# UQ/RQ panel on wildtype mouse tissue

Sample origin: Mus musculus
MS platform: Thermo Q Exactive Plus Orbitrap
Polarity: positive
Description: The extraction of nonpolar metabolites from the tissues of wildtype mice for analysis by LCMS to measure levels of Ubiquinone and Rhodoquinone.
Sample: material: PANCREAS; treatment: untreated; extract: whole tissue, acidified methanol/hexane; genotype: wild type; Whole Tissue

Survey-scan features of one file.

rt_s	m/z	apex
591	941.485	2.2e5
592	649.519	9.4e4
592	880.433	8.5e4
592	939.474	6.1e4
593	876.538	6.8e4
597	906.625	6.0e4
597	812.616	1.0e5
598	790.540	2.0e6
598	902.590	5.6e4
599	791.544	1.0e6
600	788.518	1.9e5
601	882.509	8.2e4
601	910.551	2.1e5
601	809.470	6.8e4
602	786.490	4.4e5
602	780.555	2.9e5
602	881.512	1.5e5
602	907.523	1.3e5
602	858.520	1.0e5
602	903.475	5.4e4
602	812.512	4.6e5
602	909.546	4.2e5
602	808.580	3.3e5
602	804.553	3.3e5
602	762.492	3.0e5
602	813.533	2.2e5
602	834.482	1.5e5
602	931.529	1.4e5
602	883.525	5.9e4
602	808.466	1.4e5
602	828.555	6.2e4
602	770.555	1.5e5
602	832.579	9.6e4
602	781.558	1.4e5
603	876.565	1.3e5
603	890.648	6.1e4
603	798.536	5.6e4
604	802.472	1.1e5
604	820.528	9.3e4
604	824.573	8.0e4
604	925.518	7.5e4
604	828.499	7.7e4
604	890.632	6.5e4
605	772.573	6.0e4
607	890.643	5.6e4
609	814.531	5.9e4
609	774.550	5.9e4
610	771.581	1.2e5
610	814.551	7.1e4
614	772.592	7.9e4
615	814.701	8.3e4
617	740.523	3.3e6
617	834.616	8.5e4
617	741.526	1.5e6
617	814.531	6.3e4
619	814.551	7.0e4
622	814.700	9.4e4
623	690.507	9.4e4
625	814.531	6.5e4
626	814.552	6.1e4
628	749.531	9.1e5
628	748.527	1.8e6
631	763.484	5.5e4
635	814.553	6.7e4
636	812.616	1.6e5
638	814.552	6.3e4
638	762.599	1.4e5
638	814.532	6.1e4
638	814.683	8.5e4
640	814.700	8.9e4
640	814.683	8.7e4
640	814.553	6.2e4
645	814.550	6.4e4
646	814.700	8.6e4
648	814.536	6.4e4
649	814.550	7.2e4
652	813.675	1.5e5
653	814.551	6.4e4
657	813.675	1.4e5
660	822.451	5.7e4
660	943.482	6.8e4
666	813.700	1.3e5
670	812.613	1.4e5
671	814.684	7.9e4
672	813.675	1.4e5
673	834.621	7.0e4
675	772.596	7.5e4
678	772.574	7.4e4
679	834.595	5.5e4
680	834.621	6.3e4
681	834.596	5.5e4
682	814.550	6.2e4
684	834.620	6.2e4
687	814.551	6.4e4
687	812.614	1.5e5
688	772.574	7.0e4
688	834.620	6.7e4
689	834.596	5.5e4
